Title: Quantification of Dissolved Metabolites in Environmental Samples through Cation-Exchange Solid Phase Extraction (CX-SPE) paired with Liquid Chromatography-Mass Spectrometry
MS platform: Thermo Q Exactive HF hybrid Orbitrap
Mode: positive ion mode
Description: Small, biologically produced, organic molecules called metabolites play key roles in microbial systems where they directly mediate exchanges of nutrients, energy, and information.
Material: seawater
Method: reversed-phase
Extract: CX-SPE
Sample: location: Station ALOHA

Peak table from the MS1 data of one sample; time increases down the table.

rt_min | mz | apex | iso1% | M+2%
7.30 | 364.191 | 1.7e5 | 32 | -
7.30 | 217.086 | 8.2e4 | - | -
7.30 | 188.564 | 4.1e5 | - | -
7.30 | 319.154 | 1.4e5 | - | -
7.31 | 189.091 | 3.6e5 | - | -
7.31 | 199.566 | 1.1e5 | - | -
7.31 | 103.038 | 9.7e4 | - | -
7.32 | 124.041 | 1.2e5 | - | -
7.32 | 237.095 | 8.9e4 | - | -
7.32 | 253.086 | 7.7e4 | - | -
7.32 | 320.165 | 1.4e5 | - | -
7.32 | 312.196 | 1.4e5 | - | -
7.32 | 299.092 | 9.4e4 | - | -
7.32 | 243.102 | 8.0e4 | - | -
7.32 | 287.128 | 7.1e4 | - | -
7.33 | 257.027 | 4.0e5 | 15 | -
7.33 | 281.081 | 1.5e5 | - | -
7.33 | 142.034 | 1.4e5 | - | -
7.33 | 181.122 | 4.4e5 | 11 | -
7.33 | 239.016 | 1.9e5 | - | -
7.33 | 223.064 | 1.4e5 | - | -
7.33 | 320.132 | 9.9e4 | - | -
7.33 | 348.163 | 7.7e4 | - | -
7.35 | 244.134 | 9.5e4 | - | -
7.35 | 169.009 | 8.8e4 | - | -
7.35 | 272.165 | 8.0e4 | - | -
7.35 | 227.107 | 2.4e5 | 14 | -
7.35 | 139.112 | 1.0e5 | - | -
7.36 | 177.091 | 3.8e5 | 12 | -
7.36 | 157.122 | 1.0e5 | - | -
7.36 | 161.096 | 9.2e4 | - | -
7.38 | 188.564 | 4.4e5 | - | -
7.38 | 195.994 | 1.0e5 | - | -
7.38 | 195.044 | 6.9e4 | - | -
7.39 | 269.081 | 4.0e5 | 21 | -
7.39 | 245.118 | 2.8e5 | 18 | -
7.39 | 215.558 | 2.8e5 | 28 | -
7.39 | 229.086 | 2.3e5 | - | -
7.39 | 389.081 | 7.8e4 | - | -
7.39 | 227.074 | 7.1e4 | - | -
7.39 | 376.155 | 1.1e5 | - | -
7.39 | 207.102 | 1.0e5 | - | -
7.40 | 94.546 | 1.1e5 | - | -
7.40 | 393.116 | 7.9e4 | - | -
7.41 | 223.115 | 3.9e5 | 14 | -
7.42 | 124.041 | 1.4e5 | - | -
7.44 | 263.074 | 7.0e4 | - | -
7.44 | 249.185 | 1.6e5 | - | -
7.44 | 277.155 | 1.1e5 | - | -
7.44 | 217.162 | 7.5e4 | - | -
7.45 | 264.160 | 2.1e5 | 14 | -
7.45 | 313.144 | 7.0e4 | - | -
7.46 | 291.159 | 1.4e5 | - | -
7.46 | 247.538 | 9.7e4 | - | -
7.46 | 268.052 | 8.5e4 | - | -
7.46 | 298.144 | 8.3e4 | - | -
7.46 | 271.097 | 1.4e5 | 26 | -
7.47 | 237.095 | 1.6e5 | - | -
7.47 | 422.197 | 6.9e4 | 41 | -
7.48 | 205.573 | 9.9e4 | - | -
7.48 | 140.015 | 6.8e4 | - | -
7.49 | 232.170 | 2.6e5 | 16 | -
7.49 | 223.097 | 2.0e5 | - | -
7.49 | 350.175 | 1.7e5 | - | -
7.49 | 231.077 | 1.4e5 | - | -
7.49 | 198.176 | 1.3e5 | - | -
7.49 | 295.173 | 1.0e5 | - | -
7.49 | 181.048 | 8.4e4 | - | -
7.49 | 183.079 | 1.0e5 | - | -
7.50 | 109.522 | 1.3e5 | - | -
7.50 | 281.117 | 9.5e4 | - | -
7.50 | 209.063 | 9.0e4 | - | -
7.50 | 283.097 | 8.5e4 | - | -
7.50 | 181.122 | 2.8e5 | 15 | -
7.50 | 299.128 | 1.5e5 | 21 | -
7.50 | 115.016 | 1.2e5 | - | -
7.50 | 222.508 | 8.2e4 | - | -
7.51 | 218.152 | 3.2e5 | 16 | -
7.51 | 259.178 | 1.9e5 | - | -
7.51 | 271.133 | 1.5e5 | - | -
7.51 | 271.079 | 1.0e5 | - | -
7.51 | 165.068 | 9.1e4 | - | -
7.51 | 391.332 | 2.5e5 | 28 | -
7.51 | 179.102 | 1.9e5 | 24 | -
7.51 | 181.068 | 1.6e5 | - | -
7.51 | 197.167 | 1.4e5 | - | -
7.51 | 289.144 | 1.3e5 | - | -
7.52 | 215.147 | 1.7e5 | - | -
7.52 | 232.578 | 8.8e4 | - | -
7.52 | 199.615 | 7.1e4 | - | -
7.52 | 188.564 | 4.5e5 | - | -
7.52 | 140.021 | 3.8e5 | - | -
7.52 | 114.017 | 1.8e5 | - | -
7.52 | 143.061 | 8.0e4 | - | -
7.52 | 278.175 | 7.7e4 | - | -
7.52 | 183.989 | 6.8e4 | - | -
7.53 | 269.157 | 1.3e5 | - | -
7.53 | 156.984 | 3.4e5 | - | -
7.53 | 173.096 | 2.0e5 | - | -
7.53 | 286.157 | 1.9e5 | - | -
7.54 | 331.133 | 3.2e5 | 26 | -
7.54 | 261.185 | 1.8e5 | - | -
7.54 | 217.086 | 1.1e5 | - | -
7.54 | 159.081 | 1.0e5 | - | -
7.54 | 334.180 | 9.4e4 | - | -
7.54 | 306.207 | 9.1e4 | - | -
7.54 | 235.076 | 8.3e4 | - | -
7.54 | 168.010 | 7.8e4 | - | -
7.54 | 206.102 | 7.0e4 | - | -
7.55 | 384.181 | 2.0e5 | 31 | -
7.55 | 130.533 | 1.1e5 | - | -
7.55 | 169.563 | 1.2e5 | - | -
7.56 | 102.533 | 4.0e5 | - | -
7.56 | 261.149 | 3.5e5 | - | -
7.56 | 263.164 | 1.1e5 | - | -
7.56 | 238.180 | 7.1e4 | - | -
7.56 | 190.076 | 6.8e4 | - | -
7.56 | 190.123 | 2.4e5 | 12 | -
7.56 | 306.149 | 7.2e4 | - | -
7.56 | 235.097 | 7.0e4 | - | -
7.57 | 219.138 | 1.1e5 | - | -
7.57 | 257.117 | 2.0e5 | - | -
7.58 | 199.076 | 1.2e5 | - | -
7.58 | 409.111 | 7.5e4 | - | -
7.58 | 177.128 | 2.4e5 | 13 | -
7.58 | 439.122 | 1.5e5 | 25 | -
7.58 | 123.545 | 9.4e4 | - | -
7.59 | 303.123 | 2.1e5 | 15 | -
7.59 | 282.207 | 1.3e5 | - | -
7.59 | 172.170 | 1.3e5 | - | -
7.59 | 216.565 | 9.5e4 | - | -
7.60 | 110.522 | 4.3e5 | - | -
7.60 | 224.201 | 3.8e5 | - | -
7.60 | 196.052 | 1.4e5 | - | -
7.60 | 124.041 | 1.2e5 | - | -
7.61 | 125.082 | 7.3e4 | - | -
7.61 | 270.153 | 6.8e4 | - | -
7.62 | 225.094 | 3.1e5 | 15 | -
7.62 | 124.544 | 2.7e5 | - | -
7.62 | 193.564 | 7.9e4 | - | -
7.63 | 188.564 | 4.4e5 | - | -
7.63 | 125.038 | 1.6e5 | - | -
7.63 | 221.154 | 1.5e5 | - | -
7.63 | 111.537 | 7.7e4 | - | -
7.63 | 143.011 | 2.4e5 | - | -
7.63 | 232.170 | 2.1e5 | - | -
7.63 | 123.046 | 1.8e5 | - | -
7.63 | 364.191 | 1.2e5 | - | -
7.63 | 189.128 | 1.1e5 | - | -
7.64 | 229.123 | 1.5e5 | - | -
7.64 | 227.070 | 9.4e4 | - | -
7.64 | 255.159 | 9.1e4 | - | -
7.64 | 241.086 | 1.4e5 | - | -
7.64 | 268.064 | 1.1e5 | - | -
7.65 | 281.118 | 1.1e5 | - | -
7.65 | 247.246 | 7.5e4 | - | -
7.67 | 233.154 | 1.4e5 | - | -
7.67 | 271.133 | 1.2e5 | - | -
7.67 | 141.014 | 8.0e4 | - | -
7.68 | 181.090 | 1.2e5 | - | -
7.68 | 227.147 | 8.5e4 | - | -
7.68 | 197.154 | 8.0e4 | - | -
7.68 | 209.077 | 2.8e5 | - | -
7.68 | 124.042 | 9.7e4 | - | -
7.68 | 227.107 | 8.8e4 | - | -
7.69 | 253.041 | 7.5e4 | - | -
7.69 | 209.096 | 7.2e4 | - | -
7.69 | 211.115 | 4.0e5 | - | -
7.70 | 189.065 | 3.9e5 | - | -
7.70 | 180.575 | 2.9e5 | - | -
7.70 | 168.050 | 2.2e5 | - | -
7.70 | 195.974 | 1.6e5 | - | -
7.70 | 180.544 | 1.5e5 | - | -
7.70 | 214.180 | 1.4e5 | - | -
7.70 | 237.131 | 1.4e5 | - | -
7.70 | 198.046 | 1.0e5 | - | -
7.70 | 216.159 | 8.9e4 | - | -
7.71 | 320.057 | 4.1e5 | - | -
7.71 | 200.045 | 2.6e5 | - | -
7.71 | 323.091 | 1.9e5 | - | -
7.71 | 197.046 | 1.6e5 | 42 | -
7.71 | 283.006 | 1.5e5 | - | -
7.71 | 506.111 | 1.5e5 | - | -
7.71 | 316.053 | 1.2e5 | - | -
7.71 | 147.035 | 1.0e5 | - | -
7.71 | 254.580 | 1.0e5 | - | -
7.71 | 197.565 | 9.2e4 | - | -
7.71 | 160.532 | 8.9e4 | - | -
7.71 | 91.030 | 8.1e4 | - | -
7.71 | 444.199 | 7.0e4 | - | -
7.71 | 456.148 | 2.4e5 | - | -
7.71 | 354.033 | 2.1e5 | - | -
7.71 | 491.110 | 1.5e5 | - | -
7.71 | 190.560 | 1.4e5 | - | -
7.71 | 263.580 | 1.4e5 | - | -
7.71 | 255.011 | 1.2e5 | - | -
7.71 | 447.347 | 1.2e5 | - | -
7.71 | 159.025 | 1.1e5 | - | -
7.71 | 343.062 | 1.1e5 | - | -
7.71 | 503.093 | 9.9e4 | - | -
7.71 | 185.559 | 9.6e4 | - | -
7.71 | 283.593 | 9.2e4 | - | -
7.71 | 323.047 | 8.5e4 | - | -
7.71 | 362.119 | 8.3e4 | - | -
7.72 | 267.099 | 4.3e5 | - | -
7.72 | 271.097 | 3.5e5 | - | -
7.72 | 189.562 | 2.7e5 | - | -
7.72 | 213.277 | 2.3e5 | - | -
7.72 | 237.000 | 2.1e5 | - | -
7.72 | 355.613 | 1.6e5 | - | -
7.72 | 159.011 | 1.5e5 | - | -
7.72 | 195.550 | 1.2e5 | - | -
7.72 | 354.089 | 1.1e5 | - | -
7.72 | 202.043 | 1.0e5 | - | -
7.72 | 318.555 | 1.0e5 | - | -
7.72 | 384.040 | 1.0e5 | - | -
7.72 | 213.797 | 9.5e4 | - | -
7.72 | 233.081 | 9.4e4 | - | -
7.72 | 159.560 | 8.9e4 | - | -
7.72 | 145.170 | 8.1e4 | - | -
7.72 | 319.087 | 7.3e4 | - | -
7.72 | 386.999 | 7.0e4 | - | -
7.72 | 222.508 | 3.3e5 | - | -
7.72 | 439.121 | 2.2e5 | - | -
7.72 | 201.043 | 2.1e5 | - | -
7.72 | 119.062 | 1.9e5 | - | -
7.72 | 511.627 | 1.7e5 | - | -
7.72 | 200.586 | 1.5e5 | - | -
7.72 | 382.043 | 1.5e5 | - | -
7.72 | 618.167 | 1.1e5 | - | -
7.72 | 168.546 | 9.3e4 | - | -
7.72 | 252.046 | 9.1e4 | - | -
7.72 | 247.097 | 9.0e4 | - | -
7.72 | 341.017 | 8.9e4 | - | -
7.72 | 152.042 | 8.3e4 | - | -
7.72 | 556.096 | 8.3e4 | - | -
7.72 | 356.059 | 7.3e4 | - | -
7.72 | 374.099 | 6.9e4 | - | -
7.73 | 233.063 | 4.3e5 | 20 | -
7.73 | 254.574 | 4.1e5 | - | -
7.73 | 724.207 | 3.7e5 | 42 | -
7.73 | 317.091 | 3.4e5 | - | -
7.73 | 182.027 | 3.4e5 | - | -
7.73 | 466.659 | 3.3e5 | 45 | -
7.73 | 341.601 | 3.1e5 | - | -
7.73 | 501.096 | 2.8e5 | 30 | -
7.73 | 281.078 | 2.7e5 | - | -
7.73 | 255.116 | 2.1e5 | - | -
7.73 | 369.101 | 2.1e5 | - | -
7.73 | 462.154 | 2.1e5 | 48 | -
7.73 | 287.071 | 2.0e5 | 36 | -
7.73 | 453.628 | 2.0e5 | - | -
7.73 | 425.097 | 1.6e5 | 64 | -
7.73 | 200.038 | 1.5e5 | - | -
7.73 | 261.563 | 1.5e5 | - | -
7.73 | 213.858 | 1.1e5 | - | -
7.73 | 554.099 | 1.1e5 | - | -
7.73 | 159.027 | 1.1e5 | - | -
7.73 | 367.106 | 1.1e5 | - | -
7.73 | 397.086 | 1.0e5 | - | -
7.73 | 347.591 | 1.0e5 | - | -
7.73 | 458.129 | 9.9e4 | - | -
7.73 | 284.074 | 9.8e4 | - | -
7.73 | 286.095 | 9.7e4 | - | -
7.73 | 312.943 | 9.3e4 | - | -
7.73 | 391.065 | 9.2e4 | - | -
7.73 | 287.128 | 8.7e4 | - | -
7.73 | 409.057 | 7.7e4 | - | -
7.73 | 353.127 | 4.6e5 | 34 | -
7.73 | 237.091 | 4.3e5 | 18 | -
7.73 | 259.148 | 4.2e5 | - | -
7.73 | 298.042 | 3.8e5 | - | -
7.73 | 255.102 | 3.6e5 | - | -
7.73 | 286.073 | 3.5e5 | 25 | -
7.73 | 315.095 | 3.0e5 | - | -
7.73 | 489.147 | 2.9e5 | - | -
7.73 | 345.086 | 2.7e5 | - | -
7.73 | 380.631 | 2.6e5 | 41 | -
7.73 | 197.048 | 2.5e5 | - | -
7.73 | 175.535 | 2.2e5 | - | -
7.73 | 450.083 | 2.1e5 | - | -
7.73 | 364.118 | 2.1e5 | - | -
7.73 | 487.152 | 1.9e5 | - | -
7.73 | 404.583 | 1.8e5 | 39 | -
7.73 | 288.070 | 1.8e5 | - | -
7.73 | 348.610 | 1.8e5 | - | -
7.73 | 343.090 | 1.7e5 | - | -
7.73 | 455.129 | 1.7e5 | - | -
7.73 | 180.573 | 1.6e5 | - | -
7.73 | 267.601 | 1.5e5 | - | -
7.73 | 170.027 | 1.4e5 | - | -
7.73 | 373.099 | 1.4e5 | - | -
7.73 | 214.321 | 1.4e5 | - | -
7.73 | 341.615 | 1.4e5 | - | -
7.73 | 331.615 | 1.3e5 | - | -
7.73 | 356.092 | 1.2e5 | - | -
7.73 | 330.059 | 1.1e5 | - | -
7.73 | 217.562 | 1.0e5 | - | -
7.73 | 286.614 | 1.0e5 | - | -
7.73 | 142.000 | 8.1e4 | - | -
7.73 | 356.114 | 8.0e4 | - | -
7.73 | 526.145 | 7.9e4 | - | -
7.73 | 453.135 | 7.5e4 | - | -
7.74 | 195.050 | 3.6e5 | - | -
7.74 | 283.074 | 2.5e5 | 45 | -
7.74 | 280.023 | 2.3e5 | - | -
7.74 | 212.074 | 1.8e5 | - | -
7.74 | 372.101 | 1.6e5 | - | -
7.74 | 246.058 | 1.5e5 | - | -
7.74 | 295.601 | 1.4e5 | - | -
7.74 | 296.038 | 1.4e5 | - | -
7.74 | 223.163 | 1.1e5 | - | -
7.74 | 371.085 | 1.1e5 | - | -
7.74 | 293.168 | 1.1e5 | - | -
7.74 | 255.138 | 9.8e4 | - | -
7.74 | 245.588 | 9.4e4 | - | -
7.74 | 216.561 | 7.8e4 | - | -
7.74 | 378.170 | 7.2e4 | - | -
7.74 | 210.572 | 2.2e5 | - | -
7.74 | 617.666 | 1.8e5 | - | -
7.74 | 321.050 | 1.6e5 | - | -
7.74 | 255.065 | 1.1e5 | - | -
7.74 | 342.103 | 1.0e5 | - | -
7.74 | 184.540 | 9.3e4 | - | -
7.74 | 215.980 | 7.0e4 | - | -
7.75 | 209.573 | 3.4e5 | 31 | -
7.75 | 110.522 | 2.6e5 | - | -
7.75 | 253.118 | 1.1e5 | - | -
7.75 | 192.057 | 1.0e5 | - | -
7.75 | 283.079 | 9.6e4 | - | -
7.75 | 279.030 | 4.0e5 | - | -
7.75 | 181.072 | 3.2e5 | - | -
7.75 | 329.040 | 1.8e5 | - | -
7.75 | 231.102 | 1.6e5 | - | -
7.75 | 445.108 | 1.4e5 | - | -
7.75 | 324.033 | 1.1e5 | - | -
7.75 | 303.076 | 1.0e5 | - | -
7.75 | 252.973 | 8.1e4 | - | -
7.75 | 231.138 | 6.9e4 | - | -
7.76 | 160.030 | 4.2e5 | 16 | -
7.76 | 262.050 | 3.9e5 | - | -
7.76 | 188.561 | 3.2e5 | - | -
7.76 | 228.062 | 1.3e5 | - | -
7.76 | 249.185 | 1.3e5 | - | -
7.76 | 254.118 | 1.1e5 | - | -
7.76 | 314.090 | 1.1e5 | - | -
7.76 | 219.102 | 3.7e5 | - | -
7.76 | 348.275 | 1.7e5 | - | -
7.76 | 251.107 | 1.3e5 | - | -
7.76 | 279.102 | 1.1e5 | - | -
7.76 | 295.227 | 8.7e4 | - | -
7.77 | 227.070 | 4.3e5 | 14 | -
7.77 | 203.107 | 2.4e5 | - | -
7.77 | 225.058 | 8.2e4 | - | -
7.77 | 137.988 | 7.6e4 | - | -
7.77 | 148.019 | 8.1e4 | - | -
7.77 | 297.112 | 8.0e4 | - | -
7.77 | 253.041 | 7.7e4 | - | -
7.78 | 187.112 | 1.0e5 | - | -
7.79 | 180.039 | 1.2e5 | - | -
7.79 | 315.149 | 1.2e5 | - | -
7.79 | 189.044 | 7.5e4 | - | -
7.79 | 239.586 | 7.4e4 | - | -
7.80 | 317.139 | 4.0e5 | 23 | -
7.80 | 208.079 | 1.7e5 | - | -
7.80 | 298.144 | 1.5e5 | - | -
7.80 | 277.155 | 9.4e4 | - | -
7.80 | 209.557 | 8.4e4 | - | -
7.80 | 278.011 | 1.2e5 | - | -
7.81 | 253.086 | 2.4e5 | 18 | -
7.81 | 258.207 | 1.5e5 | - | -
7.81 | 215.146 | 6.9e4 | - | -
7.81 | 217.122 | 2.2e5 | 23 | -
7.81 | 235.133 | 1.4e5 | - | -
7.81 | 113.036 | 8.8e4 | - | -
7.82 | 245.117 | 2.1e5 | 18 | -
7.83 | 124.041 | 1.2e5 | - | -
7.83 | 329.139 | 6.9e4 | - | -
7.83 | 261.185 | 1.3e5 | - | -
7.83 | 275.074 | 1.1e5 | - | -
7.83 | 217.162 | 1.0e5 | - | -
7.84 | 270.152 | 3.8e5 | - | -
7.84 | 242.121 | 2.4e5 | 14 | -
7.84 | 313.144 | 7.2e4 | - | -
7.85 | 268.064 | 1.1e5 | - | -
7.85 | 241.123 | 8.4e4 | - | -
7.85 | 131.974 | 7.6e4 | - | -
7.86 | 124.041 | 1.2e5 | - | -
7.87 | 225.055 | 1.0e5 | - | -
7.87 | 232.170 | 8.3e4 | - | -
7.87 | 465.137 | 7.0e4 | - | -
7.88 | 221.117 | 9.7e4 | - | -
7.88 | 395.095 | 1.7e5 | 26 | -
7.88 | 412.122 | 1.5e5 | 22 | -
7.88 | 141.051 | 1.2e5 | - | -
7.89 | 179.107 | 3.3e5 | 12 | -
7.89 | 199.169 | 1.1e5 | - | -
7.89 | 265.104 | 9.8e4 | - | -
7.90 | 211.115 | 1.9e5 | - | -
7.90 | 195.138 | 1.1e5 | - | -
